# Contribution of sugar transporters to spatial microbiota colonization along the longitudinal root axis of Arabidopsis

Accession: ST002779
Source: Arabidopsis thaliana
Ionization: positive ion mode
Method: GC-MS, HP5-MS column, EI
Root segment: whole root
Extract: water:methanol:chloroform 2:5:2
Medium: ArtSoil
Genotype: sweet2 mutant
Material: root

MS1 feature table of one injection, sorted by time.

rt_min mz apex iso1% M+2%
10.64 207.0 6.8e3 22 -
10.64 133.0 4.6e3 - -
10.64 262.0 3.9e3 - -
10.64 160.0 3.3e3 - -
10.64 188.0 3.1e3 - -
10.64 365.2 2.2e3 - -
10.64 235.0 2.1e3 - -
10.66 144.0 2.7e3 - -
10.66 142.0 2.5e3 - -
10.70 141.0 2.0e3 - -
10.72 255.0 6.6e3 24 20
10.77 173.1 8.6e3 21 -
10.77 202.1 1.6e3 - -
10.77 103.0 1.0e4 13 -
10.77 172.1 6.6e3 - -
10.77 191.0 5.1e3 21 18
10.77 117.0 3.8e3 - -
10.77 144.0 2.1e3 - -
10.77 142.0 1.9e3 - -
10.77 365.2 1.9e3 38 23
10.77 139.0 1.7e3 - -
10.78 89.0 2.8e3 - -
10.78 262.1 2.7e3 24 -
10.78 201.0 2.2e3 - -
10.78 127.9 1.8e3 - -
10.78 133.0 5.2e3 - -
10.78 229.1 1.7e3 - -
10.78 105.0 1.9e3 - -
10.79 179.0 6.0e3 - -
10.79 211.0 5.5e3 17 12
10.79 253.0 2.4e3 27 -
10.82 283.1 3.3e3 29 -
10.82 142.0 5.9e3 - -
10.82 206.0 4.9e3 - -
10.82 337.1 2.4e3 24 15
10.82 352.1 1.8e3 33 -
10.83 100.0 2.3e3 - -
10.83 243.0 1.6e3 - -
10.86 188.0 2.3e3 - -
10.87 201.0 1.8e3 - -
10.87 97.0 2.1e3 - -
10.87 174.0 1.8e3 - -
10.87 103.0 9.4e3 - -
10.87 89.0 2.8e3 - -
10.87 114.0 2.0e3 - -
10.88 262.1 8.1e3 - -
10.88 173.0 7.5e3 - -
10.88 172.0 5.2e3 - -
10.88 105.0 2.5e3 - -
10.88 144.0 1.7e3 - -
10.88 288.1 1.6e3 33 -
10.89 326.9 8.1e3 37 26
10.89 341.0 5.3e3 32 23
10.89 505.1 1.9e3 39 -
10.89 503.2 5.1e3 - -
10.89 399.0 3.1e3 - -
10.89 417.0 2.2e3 40 -
10.90 415.0 7.0e3 41 -
10.90 504.1 3.0e3 - -
10.90 271.1 8.0e3 19 15
10.91 98.0 2.3e3 - -
10.91 71.1 8.1e3 - -
10.91 70.0 3.0e3 - -
10.92 85.1 6.7e3 - -
10.92 113.1 2.6e3 - -
10.92 99.0 4.9e3 - -
10.92 207.9 1.6e3 - -
10.93 72.1 1.4e4 - -
10.93 305.1 1.1e4 - -
10.93 129.0 7.0e3 - -
10.93 116.0 6.5e3 - -
10.93 207.0 6.0e3 - -
10.93 204.1 4.5e3 - -
10.93 115.0 4.4e3 - -
10.93 260.0 4.0e3 25 -
10.93 151.0 3.9e3 - -
10.93 205.0 3.1e3 - -
10.93 61.0 3.1e3 - -
10.93 163.0 2.7e3 - -
10.93 350.1 2.6e3 29 21
10.93 155.0 2.3e3 - -
10.93 161.0 1.9e3 - -
10.93 157.0 1.9e3 - -
10.93 259.0 1.6e3 - -
10.93 203.0 7.5e3 - -
10.93 291.0 2.3e3 30 -
10.93 87.0 1.6e3 - -
10.95 84.0 4.7e3 - -
10.97 243.0 2.5e3 - -
10.99 123.1 3.7e3 - -
11.00 97.1 6.4e3 - -
11.00 99.1 5.3e3 - -
11.00 109.1 2.8e3 - -
11.00 67.0 2.4e3 - -
11.00 81.0 2.1e3 - -
11.00 95.0 1.9e3 - -
11.00 179.0 1.6e3 - -
11.02 175.1 3.6e3 - -
11.02 174.1 1.5e4 - -
11.02 86.0 2.3e3 - -
